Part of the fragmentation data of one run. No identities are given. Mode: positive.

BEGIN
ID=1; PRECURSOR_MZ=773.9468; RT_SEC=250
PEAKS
(337.251,16)  (338.255,4)
(462.266,100)  (463.269,29)
(464.268,9)  (480.276,42)
(481.280,13)  (498.287,28)
(499.292,9)  (516.296,11)
END

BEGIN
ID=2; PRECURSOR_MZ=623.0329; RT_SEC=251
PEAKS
(331.954,13)  (393.970,25)
(413.975,15)  (415.970,14)
(455.990,20)  (475.993,25)
(477.989,42)  (540.006,100)
(558.018,36)  (623.032,100)
END

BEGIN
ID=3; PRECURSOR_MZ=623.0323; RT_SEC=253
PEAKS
(393.971,24)  (413.977,15)
(415.971,14)  (455.988,20)
(462.268,19)  (475.995,26)
(477.989,39)  (540.006,100)
(558.018,33)  (623.031,88)
END

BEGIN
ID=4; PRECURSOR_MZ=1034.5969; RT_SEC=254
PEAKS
(337.251,15)  (462.266,100)
(463.270,31)  (464.267,10)
(480.276,48)  (481.279,16)
(482.279,5)  (498.287,26)
(499.290,9)  (516.299,9)
END

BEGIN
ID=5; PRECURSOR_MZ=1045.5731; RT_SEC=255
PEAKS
(337.253,19)  (414.299,55)
(415.305,18)  (462.267,100)
(463.271,29)  (464.282,37)
(480.277,60)  (481.283,18)
(498.285,46)  (512.265,18)
END

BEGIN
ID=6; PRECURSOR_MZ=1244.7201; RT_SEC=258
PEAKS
(480.276,7)  (498.287,100)
(499.291,30)  (500.289,9)
(995.570,21)  (996.578,13)
(997.573,6)
END

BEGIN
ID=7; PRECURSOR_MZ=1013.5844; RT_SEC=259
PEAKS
(355.260,11)  (462.266,30)
(463.267,9)  (480.276,65)
(481.280,19)  (498.288,100)
(499.292,28)  (502.259,9)
(520.269,52)  (521.272,9)
END

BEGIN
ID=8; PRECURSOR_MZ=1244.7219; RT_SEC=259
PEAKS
(480.274,8)  (498.288,100)
(499.290,29)  (500.289,10)
(995.571,16)  (996.576,10)
(997.577,5)
END

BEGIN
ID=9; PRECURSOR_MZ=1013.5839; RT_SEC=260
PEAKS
(462.266,60)  (463.268,18)
(464.281,64)  (465.284,20)
(480.276,75)  (481.280,23)
(498.287,100)  (499.290,30)
(500.294,16)  (520.269,32)
END

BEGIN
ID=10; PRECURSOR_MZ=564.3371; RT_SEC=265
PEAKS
(141.017,7)  (144.100,3)
(191.177,5)  (209.189,8)
(311.219,22)  (312.223,6)
(388.303,100)  (389.308,23)
(390.310,4)  (564.336,16)
END

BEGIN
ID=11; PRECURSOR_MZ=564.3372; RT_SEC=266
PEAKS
(126.017,6)  (141.014,6)
(209.186,7)  (311.220,24)
(312.222,6)  (388.303,100)
(389.308,22)  (465.281,6)
(466.291,6)  (564.337,19)
END

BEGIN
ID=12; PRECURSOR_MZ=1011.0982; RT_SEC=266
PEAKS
(464.281,100)  (465.283,26)
(482.293,46)  (483.295,17)
(500.304,89)  (501.307,29)
(522.285,95)  (523.292,31)
(524.287,10)  (999.613,13)
END

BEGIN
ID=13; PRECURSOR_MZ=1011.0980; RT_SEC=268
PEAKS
(464.280,96)  (465.284,27)
(482.292,50)  (483.294,13)
(500.304,88)  (501.307,27)
(522.285,100)  (523.287,28)
(524.288,11)  (999.604,17)
END

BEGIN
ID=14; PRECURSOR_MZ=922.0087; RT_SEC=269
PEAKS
(464.280,11)  (465.280,4)
(466.283,2)  (482.295,1)
(500.287,1)  (565.972,1)
(622.028,1)  (677.991,1)
(789.982,3)  (922.014,100)
END

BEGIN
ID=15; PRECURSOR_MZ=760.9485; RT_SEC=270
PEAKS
(397.271,10)  (464.281,100)
(465.283,31)  (482.292,15)
(486.259,8)  (500.305,14)
(504.275,25)  (505.277,9)
(522.285,74)  (523.288,22)
END

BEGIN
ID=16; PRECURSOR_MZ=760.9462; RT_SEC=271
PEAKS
(397.270,7)  (464.281,100)
(465.283,28)  (466.281,10)
(482.295,18)  (500.304,12)
(504.276,17)  (505.277,9)
(522.285,70)  (523.288,22)
END

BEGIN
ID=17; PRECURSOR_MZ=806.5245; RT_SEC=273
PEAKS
(337.248,8)  (339.247,6)
(412.278,17)  (413.283,8)
(430.292,5)  (448.312,5)
(464.282,100)  (465.290,23)
(466.279,5)  (482.287,7)
END

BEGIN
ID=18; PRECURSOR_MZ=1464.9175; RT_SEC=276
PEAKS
(430.292,24)  (448.306,31)
(464.283,38)  (466.315,92)
(467.316,28)  (482.288,35)
(500.305,100)  (501.303,28)
(965.615,62)  (966.628,38)
END

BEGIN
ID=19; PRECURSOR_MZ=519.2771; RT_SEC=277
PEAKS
(126.021,11)  (148.003,34)
(339.265,18)  (397.270,23)
(464.282,100)  (465.284,38)
(466.278,10)  (486.263,44)
(502.226,16)  (504.273,27)
END

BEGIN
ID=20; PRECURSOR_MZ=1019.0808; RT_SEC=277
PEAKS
(464.281,96)  (465.286,27)
(466.285,9)  (482.292,36)
(483.296,12)  (500.304,61)
(501.307,19)  (522.287,100)
(523.290,25)  (999.598,8)
END

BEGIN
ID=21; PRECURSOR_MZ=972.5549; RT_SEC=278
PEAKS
(339.262,7)  (413.292,4)
(464.282,100)  (465.287,29)
(466.284,11)  (482.295,19)
(483.297,6)  (500.305,10)
(501.310,4)
END

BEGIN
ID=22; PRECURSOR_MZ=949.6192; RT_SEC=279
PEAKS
(339.267,9)  (414.298,36)
(415.302,11)  (432.309,39)
(433.314,11)  (464.281,100)
(465.283,26)  (466.280,8)
(482.295,13)  (500.304,8)
END

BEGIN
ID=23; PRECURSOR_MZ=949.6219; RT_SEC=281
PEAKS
(339.269,8)  (414.300,16)
(415.301,7)  (432.308,15)
(446.289,14)  (447.293,6)
(464.282,100)  (465.286,34)
(466.287,8)  (482.290,12)
END

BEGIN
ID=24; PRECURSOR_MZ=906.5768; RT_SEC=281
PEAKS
(339.267,6)  (464.282,100)
(465.284,33)  (466.280,9)
(482.291,15)  (483.291,5)
(500.302,11)  (501.310,3)
END

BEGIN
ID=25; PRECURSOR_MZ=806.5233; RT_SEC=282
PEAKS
(339.267,7)  (464.282,100)
(465.285,29)  (466.283,8)
(482.292,11)  (500.303,6)
END

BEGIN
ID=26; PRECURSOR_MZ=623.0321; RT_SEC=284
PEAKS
(393.970,22)  (413.976,16)
(415.971,16)  (444.366,13)
(455.986,18)  (475.995,22)
(477.991,37)  (540.005,98)
(558.017,34)  (623.033,100)
END

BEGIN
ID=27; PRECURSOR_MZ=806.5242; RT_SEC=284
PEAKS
(321.248,4)  (339.266,14)
(414.293,5)  (430.298,5)
(464.280,100)  (465.289,28)
(466.280,7)  (482.294,11)
(500.308,6)  (538.246,4)
END

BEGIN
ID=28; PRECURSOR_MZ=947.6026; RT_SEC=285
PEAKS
(339.268,6)  (414.300,14)
(415.301,3)  (464.281,100)
(465.284,28)  (466.283,8)
(482.293,14)  (483.294,4)
(500.302,9)
END

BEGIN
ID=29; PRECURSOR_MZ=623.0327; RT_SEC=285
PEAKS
(393.971,22)  (413.978,13)
(415.974,15)  (455.988,19)
(475.994,22)  (477.989,39)
(540.007,94)  (541.008,13)
(558.017,35)  (623.032,100)
END

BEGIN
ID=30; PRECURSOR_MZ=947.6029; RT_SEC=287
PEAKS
(339.267,7)  (414.300,20)
(415.302,4)  (432.312,5)
(464.281,100)  (465.285,29)
(466.281,6)  (482.292,13)
(483.294,3)  (500.304,8)
END

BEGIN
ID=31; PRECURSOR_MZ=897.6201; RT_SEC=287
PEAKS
(309.255,13)  (355.263,22)
(373.270,11)  (414.298,73)
(415.299,17)  (430.293,30)
(432.308,18)  (448.304,100)
(449.306,34)  (464.274,11)
END

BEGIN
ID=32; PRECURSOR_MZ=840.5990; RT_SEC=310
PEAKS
(321.258,3)  (339.266,11)
(356.292,12)  (357.295,4)
(414.298,100)  (415.302,26)
(416.305,3)  (432.308,17)
(433.312,4)  (450.319,9)
END

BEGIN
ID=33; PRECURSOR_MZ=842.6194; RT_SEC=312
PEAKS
(321.256,4)  (339.268,13)
(340.268,4)  (356.292,10)
(414.298,100)  (415.302,31)
(416.300,5)  (432.309,17)
(433.310,4)  (450.319,7)
END

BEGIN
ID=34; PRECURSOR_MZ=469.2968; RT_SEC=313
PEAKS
(158.082,6)  (211.146,6)
(215.178,10)  (321.257,11)
(339.268,27)  (397.270,16)
(413.299,8)  (414.300,100)
(415.303,38)  (454.292,13)
END

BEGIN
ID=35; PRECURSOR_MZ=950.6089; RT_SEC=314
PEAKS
(339.268,8)  (414.298,100)
(415.302,30)  (431.313,7)
(432.310,23)  (433.317,7)
(450.321,16)  (464.281,29)
(465.284,9)  (484.364,7)
END

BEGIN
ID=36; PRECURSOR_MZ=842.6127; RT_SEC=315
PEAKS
(339.266,9)  (414.298,100)
(415.301,28)  (416.304,4)
(432.308,18)  (433.312,5)
(450.318,11)  (451.323,3)
END

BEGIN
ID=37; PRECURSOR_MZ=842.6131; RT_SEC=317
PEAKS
(321.255,3)  (339.267,9)
(414.298,100)  (415.301,29)
(416.305,5)  (432.308,17)
(433.312,5)  (450.318,9)
END

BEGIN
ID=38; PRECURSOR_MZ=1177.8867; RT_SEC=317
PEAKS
(339.264,6)  (357.277,100)
(358.281,26)  (359.281,3)
(375.288,22)  (376.290,6)
(414.299,4)
END

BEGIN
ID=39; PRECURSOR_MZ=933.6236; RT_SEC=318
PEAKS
(339.266,8)  (414.298,100)
(415.302,28)  (416.304,5)
(432.309,21)  (433.313,7)
(450.319,11)  (451.323,3)
(466.298,4)
END

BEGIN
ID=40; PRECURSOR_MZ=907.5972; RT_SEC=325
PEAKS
(184.073,21)  (373.272,8)
(401.340,8)  (414.301,6)
(463.287,100)  (464.289,30)
(465.288,8)  (481.297,51)
(482.299,12)  (518.319,7)
END

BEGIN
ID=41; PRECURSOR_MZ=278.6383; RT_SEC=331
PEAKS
(104.105,24)  (124.997,14)
(149.012,20)  (172.949,11)
(181.026,10)  (184.071,100)
(190.963,12)  (216.976,23)
(228.977,19)  (240.095,16)
END

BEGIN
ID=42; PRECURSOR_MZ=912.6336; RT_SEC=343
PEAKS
(184.073,100)  (185.076,7)
(337.273,35)  (338.278,7)
(414.299,6)  (460.280,7)
(478.293,24)  (479.289,8)
(520.335,21)  (521.342,8)
END

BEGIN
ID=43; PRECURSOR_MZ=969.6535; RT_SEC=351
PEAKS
(104.104,16)  (184.072,40)
(459.249,8)  (460.247,3)
(502.326,5)  (518.321,33)
(519.323,8)  (520.338,100)
(521.344,23)  (522.340,4)
END

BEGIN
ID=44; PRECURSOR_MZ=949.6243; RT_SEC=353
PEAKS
(104.105,12)  (184.072,33)
(478.327,6)  (496.337,100)
(497.340,30)  (498.344,5)
END

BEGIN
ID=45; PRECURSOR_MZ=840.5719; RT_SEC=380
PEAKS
(146.980,31)  (341.303,17)
(342.309,4)  (487.277,70)
(488.280,16)  (546.351,100)
(547.355,26)  (548.358,4)
END

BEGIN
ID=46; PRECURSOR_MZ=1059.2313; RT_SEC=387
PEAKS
(104.105,22)  (184.073,9)
(487.286,7)  (524.365,100)
(525.369,32)  (546.351,82)
(547.354,28)  (1047.736,19)
(1048.739,12)  (1049.740,7)
END

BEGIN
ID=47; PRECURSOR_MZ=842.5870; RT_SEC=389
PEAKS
(104.105,29)  (146.980,4)
(184.071,4)  (485.263,3)
(487.280,86)  (488.282,20)
(489.290,4)  (546.351,100)
(547.355,23)  (548.357,4)
END

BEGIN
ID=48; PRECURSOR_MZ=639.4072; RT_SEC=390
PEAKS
(165.093,1)  (184.073,2)
(186.079,1)  (199.094,1)
(202.068,1)  (220.081,1)
(247.195,1)  (341.176,1)
(341.207,1)  (639.405,100)
END

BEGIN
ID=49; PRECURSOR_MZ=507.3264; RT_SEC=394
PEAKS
(98.981,5)  (104.105,55)
(125.000,19)  (184.072,95)
(336.326,3)  (339.287,10)
(341.301,3)  (367.321,3)
(381.185,3)  (507.328,100)
END

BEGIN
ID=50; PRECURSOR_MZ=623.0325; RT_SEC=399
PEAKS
(331.951,14)  (393.969,23)
(413.974,17)  (415.971,18)
(455.984,23)  (475.992,25)
(477.989,33)  (540.005,88)
(558.019,34)  (623.032,100)
END

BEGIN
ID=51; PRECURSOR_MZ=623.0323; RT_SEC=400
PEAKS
(393.972,21)  (413.974,18)
(415.972,14)  (455.982,20)
(475.996,23)  (477.988,42)
(540.006,100)  (541.006,17)
(558.019,33)  (623.033,99)
END

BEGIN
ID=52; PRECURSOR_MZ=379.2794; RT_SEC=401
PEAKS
(109.108,6)  (150.093,6)
(163.105,7)  (164.072,7)
(203.138,9)  (237.140,6)
(335.215,18)  (337.229,11)
(377.267,100)  (379.279,42)
END

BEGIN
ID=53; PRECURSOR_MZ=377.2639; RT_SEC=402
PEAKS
(109.097,13)  (119.085,10)
(184.075,12)  (203.186,10)
(237.140,9)  (335.215,21)
(336.231,10)  (357.260,11)
(375.247,13)  (377.262,100)
END

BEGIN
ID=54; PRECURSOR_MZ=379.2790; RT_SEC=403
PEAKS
(145.103,4)  (159.036,4)
(160.122,5)  (224.149,5)
(239.000,4)  (263.132,5)
(335.220,7)  (337.237,16)
(377.263,32)  (379.280,100)
END

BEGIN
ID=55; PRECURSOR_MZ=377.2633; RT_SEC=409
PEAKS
(121.099,4)  (123.115,4)
(133.102,4)  (135.111,5)
(147.117,4)  (184.073,5)
(335.210,12)  (337.224,3)
(357.285,5)  (377.263,100)
END

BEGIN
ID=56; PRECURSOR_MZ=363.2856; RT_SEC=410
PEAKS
(126.065,34)  (139.071,43)
(148.074,6)  (175.074,6)
(189.094,5)  (292.312,8)
(294.309,15)  (337.332,6)
(361.350,7)  (363.287,100)
END

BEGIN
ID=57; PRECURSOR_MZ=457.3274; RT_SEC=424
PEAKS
(135.115,1)  (161.130,2)
(175.146,1)  (189.170,1)
(191.178,1)  (203.183,1)
(359.286,2)  (415.265,1)
(455.314,1)  (457.327,100)
END

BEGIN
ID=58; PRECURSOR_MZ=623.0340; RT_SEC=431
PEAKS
(331.952,16)  (393.971,29)
(413.980,18)  (415.973,19)
(475.989,20)  (477.989,47)
(540.004,100)  (541.014,16)
(558.016,33)  (623.032,94)
END

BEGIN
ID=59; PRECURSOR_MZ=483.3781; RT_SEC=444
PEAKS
(124.932,3)  (144.100,3)
(184.072,3)  (228.240,3)
(425.358,4)  (426.358,4)
(481.257,5)  (481.321,3)
(481.378,3)  (483.379,100)
END

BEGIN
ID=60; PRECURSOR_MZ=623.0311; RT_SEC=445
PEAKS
(331.952,14)  (393.970,19)
(413.976,14)  (415.972,18)
(455.987,21)  (475.999,20)
(477.988,29)  (540.006,100)
(558.014,31)  (623.031,83)
END

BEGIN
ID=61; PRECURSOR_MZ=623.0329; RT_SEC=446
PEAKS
(331.951,15)  (393.971,25)
(413.975,21)  (415.969,16)
(455.989,20)  (475.991,20)
(477.992,43)  (540.007,100)
(558.017,35)  (623.030,89)
END

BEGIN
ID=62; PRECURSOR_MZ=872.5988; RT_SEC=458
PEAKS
(146.978,6)  (184.072,12)
(689.534,100)  (690.429,6)
(690.536,45)  (691.535,9)
(813.529,65)  (814.531,27)
(815.531,6)  (872.598,42)
END

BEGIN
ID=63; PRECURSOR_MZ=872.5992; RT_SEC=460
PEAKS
(146.978,10)  (184.071,19)
(689.538,100)  (690.462,8)
(690.542,43)  (691.544,7)
(810.605,7)  (813.534,55)
(814.530,25)  (872.601,44)
END

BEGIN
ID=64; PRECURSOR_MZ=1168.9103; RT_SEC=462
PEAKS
(146.981,9)  (627.534,10)
(628.536,5)  (751.526,21)
(752.527,10)  (808.579,17)
(809.586,9)  (810.599,100)
(811.604,48)  (812.606,14)
END

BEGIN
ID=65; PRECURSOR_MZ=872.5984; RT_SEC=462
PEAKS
(146.981,11)  (184.072,53)
(381.296,11)  (689.528,100)
(690.541,49)  (691.536,14)
(813.526,69)  (814.537,36)
(815.546,11)  (872.599,38)
END

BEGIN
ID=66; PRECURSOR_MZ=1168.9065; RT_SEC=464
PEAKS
(146.983,13)  (184.073,9)
(627.535,16)  (751.529,20)
(752.541,9)  (808.587,17)
(809.591,11)  (810.602,100)
(811.604,50)  (812.604,19)
END

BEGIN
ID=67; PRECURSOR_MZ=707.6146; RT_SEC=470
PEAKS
(184.074,100)  (185.073,13)
(229.159,8)  (297.223,10)
(339.271,23)  (365.238,13)
(365.304,84)  (366.301,21)
(414.253,14)  (414.296,33)
END

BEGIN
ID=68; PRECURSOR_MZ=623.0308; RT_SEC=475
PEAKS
(393.969,20)  (413.977,14)
(415.973,15)  (455.993,19)
(457.998,10)  (475.994,24)
(477.992,29)  (540.004,100)
(558.022,24)  (623.034,82)
END

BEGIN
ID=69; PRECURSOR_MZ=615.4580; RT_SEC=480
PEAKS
(184.070,13)  (264.264,28)
(317.183,13)  (329.228,39)
(330.242,16)  (331.255,10)
(335.218,100)  (336.218,30)
(599.495,13)  (613.450,67)
END

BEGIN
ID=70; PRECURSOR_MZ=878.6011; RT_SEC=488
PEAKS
(146.980,14)  (184.073,100)
(252.263,7)  (264.268,26)
(518.492,10)  (536.500,10)
(627.536,7)  (751.529,9)
(810.587,16)  (811.604,9)
END

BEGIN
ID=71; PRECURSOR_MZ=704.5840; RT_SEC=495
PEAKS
(107.084,7)  (109.101,6)
(163.149,4)  (175.143,4)
(184.071,100)  (185.077,7)
(250.248,6)  (259.225,4)
(263.236,12)  (704.581,57)
END

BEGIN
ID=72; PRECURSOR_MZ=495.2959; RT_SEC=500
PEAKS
(104.104,23)  (124.997,6)
(158.957,5)  (184.074,100)
(185.075,6)  (226.927,4)
(313.269,5)  (478.328,6)
(492.274,4)  (495.297,38)
END

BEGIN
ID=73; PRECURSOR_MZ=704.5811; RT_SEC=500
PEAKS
(95.079,6)  (147.116,5)
(184.073,100)  (185.077,6)
(263.243,4)  (289.185,4)
(335.208,7)  (639.453,4)
(702.542,6)  (704.579,37)
END

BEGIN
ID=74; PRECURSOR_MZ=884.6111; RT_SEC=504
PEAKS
(146.980,10)  (184.034,6)
(184.078,13)  (200.957,5)
(265.009,4)  (283.016,25)
(305.978,10)  (603.550,6)
(813.602,4)  (884.613,100)
END

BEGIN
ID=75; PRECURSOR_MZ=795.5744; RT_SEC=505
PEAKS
(146.980,16)  (184.072,100)
(185.076,13)  (186.078,6)
(597.488,6)  (721.470,6)
(751.527,7)  (780.552,12)
(781.563,7)  (788.616,6)
END

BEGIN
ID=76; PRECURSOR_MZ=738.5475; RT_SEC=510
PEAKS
(184.072,31)  (185.073,3)
(484.319,2)  (558.479,1)
(576.502,1)  (682.472,1)
(735.567,2)  (738.549,100)
END

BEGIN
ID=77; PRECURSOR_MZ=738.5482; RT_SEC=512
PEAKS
(184.072,47)  (185.076,6)
(186.080,3)  (357.184,2)
(484.323,3)  (558.481,2)
(576.481,1)  (599.511,2)
(735.580,2)  (738.549,100)
END

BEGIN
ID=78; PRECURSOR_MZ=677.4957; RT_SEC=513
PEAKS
(134.999,4)  (155.064,3)
(184.074,6)  (247.131,4)
(289.180,3)  (294.196,3)
(357.183,4)  (675.497,4)
(675.545,4)  (677.498,100)
END

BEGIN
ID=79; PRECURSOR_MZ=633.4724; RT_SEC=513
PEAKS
(155.072,3)  (171.062,2)
(264.241,3)  (264.269,5)
(375.221,3)  (494.288,5)
(507.319,3)  (630.472,3)
(631.462,6)  (633.469,100)
END

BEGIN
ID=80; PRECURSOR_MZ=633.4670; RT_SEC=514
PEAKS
(184.071,8)  (226.947,4)
(250.249,6)  (264.237,4)
(264.264,11)  (282.279,3)
(487.299,3)  (630.463,3)
(631.466,11)  (633.465,100)
END

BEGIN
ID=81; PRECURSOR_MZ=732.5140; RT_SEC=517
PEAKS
(184.072,100)  (185.077,6)
(339.287,6)  (452.277,64)
(453.278,19)  (454.298,5)
(732.521,53)
END

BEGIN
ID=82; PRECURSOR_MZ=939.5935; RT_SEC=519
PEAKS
(146.982,3)  (184.077,2)
(528.307,1)  (627.528,2)
(751.516,2)  (808.584,2)
(810.602,3)  (811.594,2)
(937.589,3)  (939.597,100)
END

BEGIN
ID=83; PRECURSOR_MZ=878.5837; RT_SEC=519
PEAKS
(146.981,52)  (264.270,13)
(605.540,15)  (606.544,14)
(627.528,31)  (628.536,11)
(751.508,34)  (752.513,16)
(810.597,100)  (811.604,37)
END

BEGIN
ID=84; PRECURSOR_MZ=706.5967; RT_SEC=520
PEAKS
(184.073,100)  (185.076,9)
(263.235,3)  (454.292,22)
(455.296,4)  (706.594,28)
END

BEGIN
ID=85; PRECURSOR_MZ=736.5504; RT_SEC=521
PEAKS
(184.072,100)  (185.075,5)
(201.164,5)  (215.177,8)
(229.160,6)  (321.258,9)
(339.267,20)  (414.297,45)
(415.300,12)  (736.543,7)
END

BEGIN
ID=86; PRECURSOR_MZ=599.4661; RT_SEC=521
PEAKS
(158.953,6)  (200.953,7)
(201.963,4)  (318.202,5)
(319.171,8)  (319.220,25)
(320.231,9)  (597.395,6)
(597.451,9)  (599.459,100)
END

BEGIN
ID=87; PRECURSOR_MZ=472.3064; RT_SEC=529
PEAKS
(135.004,13)  (146.094,5)
(200.976,6)  (300.822,5)
(397.268,5)  (413.271,5)
(454.301,12)  (469.332,9)
(470.288,54)  (472.304,100)
END

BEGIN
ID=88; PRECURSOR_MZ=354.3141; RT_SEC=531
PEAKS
(98.985,2)  (115.060,2)
(124.996,6)  (144.081,8)
(184.072,24)  (184.892,3)
(223.980,2)  (264.267,19)
(265.264,8)  (354.311,100)
END

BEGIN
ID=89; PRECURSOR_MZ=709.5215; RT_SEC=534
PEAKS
(184.073,26)  (185.076,9)
(186.075,8)  (309.254,8)
(337.258,6)  (355.258,9)
(452.272,100)  (453.282,24)
(706.588,9)  (709.521,26)
END

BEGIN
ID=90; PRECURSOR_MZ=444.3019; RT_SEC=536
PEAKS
(169.063,10)  (170.050,7)
(170.070,21)  (187.028,14)
(205.040,56)  (206.043,8)
(207.035,16)  (217.032,8)
(240.266,100)  (241.272,21)
END

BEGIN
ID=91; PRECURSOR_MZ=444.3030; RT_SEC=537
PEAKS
(152.058,9)  (169.038,10)
(170.074,20)  (187.025,10)
(204.997,9)  (205.040,70)
(207.036,21)  (217.043,12)
(240.268,100)  (241.260,16)
END

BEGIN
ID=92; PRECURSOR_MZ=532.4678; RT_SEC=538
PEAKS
(135.001,18)  (158.961,5)
(200.941,6)  (494.270,7)
(494.293,9)  (529.392,7)
(529.464,5)  (530.398,3)
(530.537,4)  (532.464,100)
END

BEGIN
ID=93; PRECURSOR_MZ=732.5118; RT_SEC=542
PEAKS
(184.072,23)  (454.293,17)
(476.272,100)  (477.278,38)
(478.275,5)  (732.513,51)
END

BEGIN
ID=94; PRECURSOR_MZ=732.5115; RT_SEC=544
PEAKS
(184.070,30)  (365.234,6)
(454.291,100)  (455.300,4)
(476.270,29)  (477.269,13)
(732.511,26)
END

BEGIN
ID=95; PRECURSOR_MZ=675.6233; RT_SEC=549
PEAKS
(135.004,9)  (200.951,19)
(349.068,14)  (349.302,100)
(350.301,40)  (395.250,22)
(546.482,18)  (547.489,24)
(673.449,11)  (673.604,10)
END

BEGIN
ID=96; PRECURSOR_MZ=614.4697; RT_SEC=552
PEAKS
(158.969,4)  (209.064,4)
(275.123,4)  (331.234,4)
(546.485,100)  (547.411,6)
(547.488,27)  (548.490,9)
(611.478,10)  (612.483,17)
END

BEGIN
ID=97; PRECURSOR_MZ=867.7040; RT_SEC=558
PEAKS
(146.977,7)  (317.204,29)
(318.212,10)  (611.460,15)
(612.472,6)  (751.519,6)
(810.601,10)  (864.674,9)
(865.643,9)  (867.699,100)
END

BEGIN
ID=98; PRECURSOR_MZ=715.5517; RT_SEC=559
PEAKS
(289.178,100)  (290.181,24)
(293.174,53)  (309.262,14)
(355.258,16)  (377.265,11)
(378.269,11)  (497.281,14)
(545.417,11)  (715.555,30)
END

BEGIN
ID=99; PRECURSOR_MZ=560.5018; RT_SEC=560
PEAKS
(207.119,2)  (226.951,2)
(492.216,3)  (492.265,12)
(493.233,2)  (494.276,11)
(495.286,6)  (521.376,2)
(558.469,3)  (560.496,100)
END

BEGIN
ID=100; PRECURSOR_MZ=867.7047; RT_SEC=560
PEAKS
(146.982,11)  (317.203,40)
(318.212,11)  (611.473,23)
(627.530,9)  (751.534,10)
(810.596,16)  (811.611,9)
(864.674,11)  (867.704,100)
END

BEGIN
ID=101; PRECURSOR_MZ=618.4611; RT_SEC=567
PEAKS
(393.948,6)  (393.976,7)
(540.007,15)  (558.018,6)
(560.498,100)  (561.501,44)
(562.507,16)  (615.484,8)
(616.436,8)  (616.481,5)
END

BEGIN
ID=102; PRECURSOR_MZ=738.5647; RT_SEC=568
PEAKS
(454.183,3)  (454.292,100)
(455.297,30)  (456.299,4)
(736.539,7)  (738.568,64)
END

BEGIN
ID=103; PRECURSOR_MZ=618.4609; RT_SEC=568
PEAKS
(455.994,7)  (477.981,11)
(539.971,10)  (540.013,14)
(560.402,8)  (560.502,100)
(561.503,30)  (615.470,10)
(616.491,7)  (616.517,7)
END

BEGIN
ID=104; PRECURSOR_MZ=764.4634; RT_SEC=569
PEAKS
(158.965,61)  (184.070,27)
(226.952,35)  (476.280,100)
(477.271,48)  (478.273,11)
(560.498,34)  (561.514,14)
(760.556,19)  (761.545,26)
END

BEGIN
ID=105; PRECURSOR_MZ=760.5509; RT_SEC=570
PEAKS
(158.961,11)  (184.073,71)
(216.915,6)  (226.946,10)
(476.150,6)  (476.208,12)
(476.275,100)  (477.267,31)
(560.495,10)  (760.543,61)
END

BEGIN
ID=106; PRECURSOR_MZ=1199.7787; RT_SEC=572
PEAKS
(226.956,2)  (270.971,3)
(362.914,2)  (430.895,2)
(731.430,2)  (760.524,3)
(810.594,4)  (1197.729,9)
(1199.778,100)
END

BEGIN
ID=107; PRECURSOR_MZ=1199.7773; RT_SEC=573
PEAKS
(226.954,12)  (515.901,7)
(574.512,7)  (725.547,11)
(810.529,7)  (811.614,6)
(1197.667,6)  (1197.800,6)
(1199.780,100)
END

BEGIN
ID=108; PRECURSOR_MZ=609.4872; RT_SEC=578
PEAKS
(135.003,7)  (200.950,9)
(255.203,3)  (270.984,5)
(283.262,34)  (284.261,11)
(311.300,3)  (329.251,5)
(494.249,3)  (609.484,100)
END

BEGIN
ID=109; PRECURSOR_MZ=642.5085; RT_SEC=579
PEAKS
(244.991,3)  (312.296,4)
(327.224,4)  (359.255,6)
(361.267,4)  (574.516,100)
(575.521,51)  (576.518,8)
(639.492,5)  (639.531,5)
END

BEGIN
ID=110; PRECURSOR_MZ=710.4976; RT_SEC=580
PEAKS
(574.514,100)  (575.410,5)
(575.517,36)  (576.530,12)
(708.611,10)
END

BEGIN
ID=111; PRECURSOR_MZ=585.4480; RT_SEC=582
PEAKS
(176.069,8)  (255.246,4)
(257.181,4)  (327.226,5)
(356.875,4)  (459.245,4)
(529.388,14)  (583.421,9)
(583.466,17)  (585.447,100)
END

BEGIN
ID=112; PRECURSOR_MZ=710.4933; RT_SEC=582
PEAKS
(144.108,4)  (150.131,4)
(200.961,4)  (270.965,4)
(574.399,7)  (574.517,100)
(575.514,41)  (576.520,8)
(707.624,6)  (708.619,20)
END

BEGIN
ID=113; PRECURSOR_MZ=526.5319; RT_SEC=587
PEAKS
(135.001,6)  (241.031,3)
(255.062,3)  (526.531,100)
END

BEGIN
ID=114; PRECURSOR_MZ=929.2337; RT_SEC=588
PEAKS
(146.983,9)  (158.964,19)
(216.922,10)  (226.947,19)
(270.976,21)  (355.070,8)
(666.487,8)  (725.554,9)
(866.649,9)  (929.227,100)
END

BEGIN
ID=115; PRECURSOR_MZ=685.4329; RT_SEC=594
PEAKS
(685.433,100)
END

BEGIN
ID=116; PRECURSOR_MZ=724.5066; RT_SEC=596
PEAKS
(588.529,51)  (589.536,19)
(590.536,6)  (685.432,100)
(686.437,34)  (687.442,5)
END

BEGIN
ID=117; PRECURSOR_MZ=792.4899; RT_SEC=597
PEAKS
(158.910,5)  (158.964,100)
(184.074,93)  (185.069,9)
(226.950,74)  (227.954,6)
(542.495,4)  (588.527,52)
(589.532,25)  (663.449,4)
END

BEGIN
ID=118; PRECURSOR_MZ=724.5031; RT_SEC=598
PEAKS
(588.530,100)  (589.534,34)
(590.533,7)  (685.433,85)
(686.435,30)  (687.440,4)
END

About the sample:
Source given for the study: animalia
Mass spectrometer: maXis
Preparation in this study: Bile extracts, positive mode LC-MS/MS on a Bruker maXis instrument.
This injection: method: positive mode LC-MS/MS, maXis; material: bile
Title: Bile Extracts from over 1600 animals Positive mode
